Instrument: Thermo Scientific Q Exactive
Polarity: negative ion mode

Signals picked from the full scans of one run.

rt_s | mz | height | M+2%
891 | 140.979 | 1.8e5 | -
891 | 735.005 | 1.1e5 | -
892 | 972.982 | 1.8e5 | -
893 | 837.999 | 8.3e5 | -
893 | 533.991 | 5.8e5 | -
893 | 604.515 | 4.9e5 | -
893 | 963.050 | 4.7e5 | -
893 | 897.498 | 4.1e5 | -
893 | 880.546 | 3.6e5 | -
893 | 155.032 | 2.9e5 | -
893 | 534.492 | 1.8e5 | -
893 | 306.196 | 1.6e5 | -
893 | 961.964 | 1.5e5 | -
893 | 977.021 | 1.3e5 | -
893 | 715.662 | 1.2e5 | -
895 | 780.502 | 5.5e5 | -
895 | 592.492 | 4.0e5 | -
895 | 646.018 | 3.4e5 | -
895 | 85.595 | 1.1e5 | -
896 | 657.497 | 5.2e5 | -
896 | 633.537 | 4.3e5 | -
896 | 741.004 | 4.2e5 | -
896 | 621.007 | 4.2e5 | -
896 | 715.637 | 1.6e5 | -
896 | 702.022 | 1.4e5 | -
897 | 143.023 | 8.6e5 | -
897 | 550.618 | 8.3e5 | -
897 | 389.290 | 8.1e5 | -
897 | 82.003 | 8.0e5 | -
897 | 826.015 | 7.4e5 | -
897 | 124.001 | 7.3e5 | -
897 | 892.026 | 5.5e5 | -
897 | 616.496 | 4.7e5 | -
897 | 891.483 | 4.3e5 | -
897 | 619.019 | 4.2e5 | -
897 | 832.982 | 3.5e5 | -
897 | 714.423 | 3.4e5 | -
897 | 292.003 | 2.9e5 | -
897 | 226.027 | 1.4e5 | -
899 | 744.012 | 8.8e5 | -
899 | 944.005 | 6.4e5 | -
899 | 920.000 | 6.2e5 | -
899 | 908.017 | 5.3e5 | -
899 | 674.538 | 4.7e5 | -
899 | 662.009 | 4.6e5 | -
899 | 374.004 | 3.5e5 | -
899 | 209.999 | 2.8e5 | -
899 | 860.995 | 1.6e5 | -
899 | 577.548 | 1.2e5 | -
900 | 810.022 | 6.1e5 | -
900 | 744.514 | 3.9e5 | -
900 | 949.019 | 3.2e5 | -
900 | 769.524 | 1.5e5 | -
901 | 839.045 | 8.6e5 | -
901 | 785.013 | 7.9e5 | -
901 | 921.047 | 7.9e5 | -
901 | 537.016 | 6.6e5 | -
901 | 308.031 | 5.9e5 | -
901 | 867.016 | 5.0e5 | -
901 | 632.525 | 4.5e5 | -
901 | 903.505 | 3.4e5 | -
901 | 798.544 | 2.9e5 | -
901 | 592.028 | 2.9e5 | -
901 | 662.511 | 1.5e5 | -
901 | 920.502 | 3.9e5 | -
901 | 905.010 | 3.8e5 | -
901 | 785.514 | 3.0e5 | -
901 | 944.507 | 2.9e5 | -
901 | 691.186 | 2.6e5 | -
902 | 570.986 | 3.2e5 | -
902 | 417.322 | 6.3e5 | -
902 | 134.047 | 5.3e5 | -
902 | 887.031 | 1.6e5 | -
902 | 608.989 | 1.6e5 | -
902 | 698.499 | 7.0e5 | -
902 | 973.527 | 6.4e5 | -
902 | 768.483 | 3.2e5 | -
902 | 873.985 | 2.8e5 | -
902 | 891.485 | 1.3e5 | -
902 | 862.002 | 8.0e5 | -
903 | 142.074 | 6.5e5 | -
903 | 867.518 | 3.0e5 | -
903 | 569.005 | 2.9e5 | -
903 | 171.139 | 1.7e5 | -
903 | 551.447 | 5.5e5 | -
903 | 650.011 | 5.0e5 | -
903 | 563.011 | 4.2e5 | -
903 | 781.004 | 2.6e5 | -
903 | 715.652 | 1.6e5 | -
903 | 673.952 | 1.5e5 | -
903 | 645.517 | 8.2e5 | -
903 | 703.010 | 6.0e5 | -
903 | 486.006 | 4.5e5 | -
903 | 575.494 | 4.3e5 | -
903 | 862.505 | 3.8e5 | -
903 | 115.076 | 3.1e5 | -
903 | 826.515 | 3.0e5 | -
903 | 977.018 | 2.9e5 | -
903 | 632.533 | 2.5e5 | -
903 | 616.997 | 1.5e5 | -
903 | 714.435 | 1.4e5 | -
904 | 468.711 | 7.4e5 | -
904 | 895.016 | 5.1e5 | -
904 | 568.009 | 4.6e5 | -
904 | 404.998 | 4.2e5 | -
904 | 715.957 | 2.9e5 | -
904 | 504.996 | 2.8e5 | -
904 | 846.027 | 1.5e5 | -
904 | 534.493 | 1.4e5 | -
904 | 735.004 | 1.1e5 | -
904 | 113.993 | 1.1e5 | -
904 | 550.626 | 4.2e5 | -
904 | 791.982 | 3.5e5 | -
904 | 817.008 | 3.4e5 | -
904 | 836.978 | 3.0e5 | -
904 | 322.995 | 2.9e5 | -
904 | 374.004 | 1.6e5 | -
904 | 487.002 | 2.8e5 | -
904 | 918.978 | 2.6e5 | -
904 | 903.505 | 2.5e5 | -
904 | 914.985 | 2.4e5 | -
904 | 631.954 | 1.4e5 | -
904 | 879.961 | 1.3e5 | -
904 | 623.967 | 1.1e5 | -
905 | 739.499 | 5.5e5 | -
905 | 821.503 | 5.1e5 | -
905 | 182.013 | 4.1e5 | -
905 | 322.000 | 3.1e5 | -
905 | 672.943 | 1.0e5 | -
905 | 510.024 | 6.8e5 | -
905 | 469.347 | 5.5e5 | -
905 | 635.014 | 5.5e5 | -
905 | 404.003 | 5.2e5 | -
905 | 750.979 | 3.3e5 | -
905 | 604.474 | 2.2e5 | -
905 | 633.537 | 1.8e5 | -
905 | 238.994 | 8.6e5 | -
905 | 493.993 | 7.2e5 | -
905 | 347.020 | 3.1e5 | -
905 | 664.982 | 1.3e5 | -
905 | 86.024 | 1.1e5 | -
905 | 697.954 | 1.1e5 | -
905 | 82.003 | 4.8e5 | -
905 | 709.978 | 4.3e5 | -
905 | 926.965 | 4.1e5 | -
905 | 313.104 | 2.3e5 | -
906 | 562.970 | 4.4e5 | -
906 | 668.977 | 3.9e5 | -
906 | 553.987 | 2.8e5 | -
906 | 754.974 | 2.8e5 | -
906 | 521.968 | 2.4e5 | -
906 | 524.994 | 2.4e5 | -
906 | 428.067 | 2.1e5 | -
906 | 633.954 | 1.8e5 | -
906 | 387.264 | 7.4e5 | -
906 | 778.991 | 3.4e5 | -
906 | 672.970 | 2.8e5 | -
906 | 576.997 | 2.6e5 | -
906 | 375.179 | 2.6e5 | -
906 | 698.999 | 2.0e5 | -
906 | 861.963 | 1.9e5 | -
906 | 471.008 | 1.1e5 | -
906 | 304.848 | 8.7e5 | -
906 | 222.910 | 7.8e5 | -
906 | 533.991 | 5.8e5 | -
906 | 386.775 | 5.5e5 | -
906 | 411.991 | 4.8e5 | -
906 | 844.962 | 3.6e5 | -
906 | 590.966 | 3.1e5 | -
906 | 860.994 | 2.5e5 | -
906 | 594.989 | 2.0e5 | -
906 | 779.961 | 1.9e5 | -
907 | 550.949 | 6.6e5 | -
907 | 390.000 | 5.4e5 | -
907 | 696.988 | 5.1e5 | -
907 | 586.974 | 2.7e5 | -
907 | 627.975 | 3.4e5 | -
907 | 200.054 | 2.1e5 | -
907 | 532.981 | 5.7e5 | -
907 | 360.989 | 5.1e5 | -
907 | 225.994 | 4.8e5 | -
907 | 498.955 | 1.9e5 | -
907 | 424.982 | 1.7e5 | -
907 | 224.999 | 1.0e5 | -
908 | 450.979 | 5.6e5 | -
908 | 283.961 | 5.3e5 | -
908 | 261.979 | 3.5e5 | -
908 | 442.992 | 3.4e5 | -
908 | 762.960 | 3.1e5 | -
908 | 390.294 | 2.1e5 | -
908 | 284.962 | 1.8e5 | -
908 | 412.992 | 1.6e5 | -
908 | 614.986 | 5.1e5 | -
908 | 122.022 | 5.0e5 | -
908 | 242.965 | 3.6e5 | -
908 | 566.922 | 1.7e5 | -
908 | 418.325 | 1.6e5 | -
908 | 693.977 | 1.6e5 | -
908 | 129.092 | 1.5e5 | -
908 | 580.958 | 1.5e5 | -
908 | 380.934 | 4.0e5 | -
908 | 307.997 | 3.9e5 | -
908 | 462.937 | 1.8e5 | -
908 | 508.964 | 1.7e5 | -
908 | 576.973 | 1.6e5 | -
908 | 512.985 | 1.6e5 | -
908 | 165.050 | 1.5e5 | -
909 | 142.996 | 6.9e5 | -
909 | 658.975 | 2.7e5 | -
909 | 265.016 | 1.7e5 | -
909 | 217.012 | 1.6e5 | -
909 | 340.989 | 1.4e5 | -
909 | 468.945 | 6.5e5 | -
909 | 201.020 | 5.8e5 | -
909 | 97.026 | 1.6e5 | -
909 | 544.940 | 1.6e5 | -
909 | 541.964 | 1.4e5 | -
909 | 504.970 | 1.3e5 | -
909 | 680.957 | 3.0e5 | -
909 | 611.973 | 1.7e5 | -
909 | 598.954 | 1.6e5 | -
909 | 82.003 | 3.6e5 | -
909 | 96.939 | 2.5e5 | -
909 | 670.906 | 2.0e5 | -
909 | 424.898 | 2.0e5 | -
909 | 179.114 | 1.7e5 | -
909 | 426.960 | 1.6e5 | -
910 | 143.107 | 3.4e5 | -
910 | 179.976 | 3.4e5 | -
910 | 166.983 | 3.1e5 | -
910 | 506.900 | 2.4e5 | -
910 | 549.951 | 2.0e5 | -
910 | 366.964 | 1.5e5 | -
910 | 344.958 | 1.3e5 | -
910 | 448.967 | 1.2e5 | -
910 | 836.947 | 1.2e5 | -
910 | 494.994 | 1.1e5 | -
910 | 180.041 | 8.0e5 | -
910 | 180.037 | 7.4e5 | -
910 | 278.986 | 2.7e5 | -
910 | 101.006 | 2.3e5 | -
910 | 118.051 | 2.2e5 | -
910 | 186.038 | 1.3e5 | -
910 | 615.953 | 1.1e5 | -
910 | 265.074 | 3.9e5 | -
910 | 305.198 | 3.8e5 | -
910 | 137.027 | 3.0e5 | -
910 | 215.015 | 2.7e5 | -
910 | 142.075 | 2.2e5 | -
910 | 329.987 | 2.2e5 | -
910 | 387.275 | 2.0e5 | -
910 | 318.068 | 2.0e5 | -
910 | 141.049 | 1.9e5 | -
910 | 472.003 | 1.8e5 | -
910 | 258.047 | 1.5e5 | -
910 | 516.951 | 1.3e5 | -
910 | 343.982 | 1.1e5 | -
911 | 236.065 | 7.0e5 | -
911 | 197.048 | 6.8e5 | -
911 | 181.034 | 5.6e5 | -
911 | 267.090 | 2.6e5 | -
911 | 258.986 | 2.0e5 | -
911 | 548.015 | 1.0e5 | -
911 | 76.970 | 2.3e5 | -
911 | 588.904 | 2.0e5 | -
911 | 180.977 | 1.8e5 | -
911 | 185.076 | 1.6e5 | -
911 | 281.051 | 1.5e5 | -
911 | 141.053 | 1.4e5 | -
911 | 110.072 | 1.1e5 | -
911 | 222.030 | 2.8e5 | -
911 | 82.003 | 2.5e5 | -
911 | 181.042 | 1.9e5 | -
912 | 121.014 | 6.8e5 | -
912 | 118.041 | 2.8e5 | -
912 | 136.051 | 1.4e5 | -
912 | 303.033 | 1.3e5 | -
912 | 176.044 | 1.1e5 | -
912 | 121.021 | 1.5e5 | -
912 | 239.039 | 1.4e5 | -
912 | 168.066 | 1.3e5 | -
912 | 145.062 | 1.1e5 | -
912 | 368.976 | 4.2e5 | -
912 | 117.001 | 2.3e5 | -
912 | 484.919 | 2.1e5 | -
912 | 222.034 | 1.7e5 | -
913 | 402.916 | 2.6e5 | -
913 | 157.994 | 1.9e5 | -
913 | 328.058 | 1.7e5 | -
913 | 93.046 | 1.5e5 | -
913 | 74.024 | 1.3e5 | -
913 | 386.942 | 3.5e5 | -
913 | 304.939 | 3.0e5 | -
913 | 342.895 | 2.5e5 | -
913 | 135.045 | 2.4e5 | -
913 | 87.045 | 2.3e5 | -
913 | 235.181 | 1.3e5 | -
913 | 78.937 | 1.1e5 | -
913 | 171.139 | 2.8e5 | -
913 | 199.170 | 1.9e5 | -
913 | 283.029 | 1.8e5 | -
913 | 82.002 | 1.5e5 | -
913 | 78.981 | 1.0e5 | -
913 | 196.994 | 8.3e5 | -
913 | 115.040 | 3.6e5 | -
913 | 247.984 | 1.6e5 | -
913 | 233.086 | 1.4e5 | -
913 | 294.179 | 1.2e5 | -
914 | 97.000 | 3.2e5 | -
914 | 101.061 | 3.3e5 | -
914 | 147.067 | 2.6e5 | -
914 | 150.002 | 1.1e5 | -
914 | 222.913 | 4.1e5 | -
914 | 286.973 | 3.6e5 | -
914 | 137.027 | 1.6e5 | -
914 | 324.083 | 1.3e5 | -
914 | 78.936 | 1.2e5 | -
915 | 134.047 | 8.7e5 | -
915 | 178.895 | 1.3e5 | -
915 | 92.034 | 1.2e5 | -
915 | 280.978 | 7.7e5 | -
915 | 116.928 | 7.1e5 | -
915 | 362.981 | 5.9e5 | -
915 | 119.947 | 5.8e5 | -
915 | 258.913 | 5.3e5 | -
915 | 198.975 | 4.8e5 | -
915 | 132.946 | 1.7e5 | -
915 | 238.910 | 1.7e5 | -
915 | 116.071 | 6.5e5 | -
915 | 141.066 | 1.7e5 | -
916 | 85.999 | 3.9e5 | -
916 | 223.129 | 3.0e5 | -
916 | 97.001 | 2.6e5 | -
916 | 305.197 | 1.4e5 | -
916 | 527.970 | 3.5e5 | -
916 | 82.003 | 2.0e5 | -
916 | 633.126 | 1.5e5 | -
916 | 263.475 | 1.3e5 | -
917 | 224.165 | 5.2e5 | -
917 | 96.939 | 3.4e5 | -
917 | 104.035 | 2.1e5 | -
917 | 130.061 | 1.1e5 | -
917 | 298.931 | 6.8e5 | -
917 | 168.043 | 2.7e5 | -
917 | 320.913 | 2.6e5 | -
917 | 240.947 | 1.3e5 | -
917 | 158.989 | 3.2e5 | -
917 | 160.962 | 1.2e5 | -
917 | 305.190 | 1.2e5 | -
917 | 352.945 | 1.1e5 | -
918 | 223.124 | 2.6e5 | -
918 | 82.003 | 1.5e5 | -
918 | 179.048 | 1.0e5 | -
918 | 119.947 | 1.4e5 | -
918 | 146.024 | 1.2e5 | -
919 | 260.892 | 2.1e5 | -
919 | 115.920 | 1.9e5 | -
919 | 76.970 | 1.9e5 | -
919 | 162.940 | 1.1e5 | -
919 | 97.000 | 3.5e5 | -
919 | 223.127 | 2.5e5 | -
919 | 78.981 | 1.3e5 | -
919 | 140.985 | 1.1e5 | -
920 | 239.039 | 1.6e5 | -
920 | 83.025 | 5.4e5 | -
920 | 115.040 | 3.4e5 | -
920 | 282.111 | 1.1e5 | -
920 | 98.974 | 2.6e5 | -
920 | 132.923 | 1.2e5 | -
920 | 101.981 | 2.6e5 | -
920 | 222.915 | 2.0e5 | -
920 | 276.949 | 1.2e5 | -
921 | 204.970 | 3.2e5 | -
921 | 116.972 | 4.7e5 | -
921 | 119.976 | 1.5e5 | -
921 | 140.959 | 1.3e5 | -
921 | 82.003 | 1.5e5 | -
921 | 262.955 | 1.2e5 | -
922 | 83.025 | 5.8e5 | -
922 | 235.953 | 1.7e5 | -
922 | 78.937 | 1.2e5 | -
922 | 135.971 | 1.0e5 | -
922 | 237.952 | 1.2e5 | -
923 | 236.952 | 8.3e5 | -
923 | 85.999 | 4.2e5 | -
923 | 154.947 | 3.3e5 | -
923 | 141.967 | 1.2e5 | -
923 | 316.059 | 1.0e5 | -
923 | 172.958 | 6.1e5 | -
923 | 115.040 | 3.8e5 | -
923 | 76.970 | 2.5e5 | -
923 | 278.000 | 1.8e5 | -
923 | 232.979 | 1.3e5 | -
923 | 200.023 | 1.3e5 | -
923 | 194.905 | 7.8e5 | -
923 | 157.123 | 4.5e5 | -
923 | 117.928 | 4.0e5 | -
923 | 114.934 | 1.9e5 | -
923 | 142.075 | 1.2e5 | -
924 | 106.041 | 1.3e5 | -
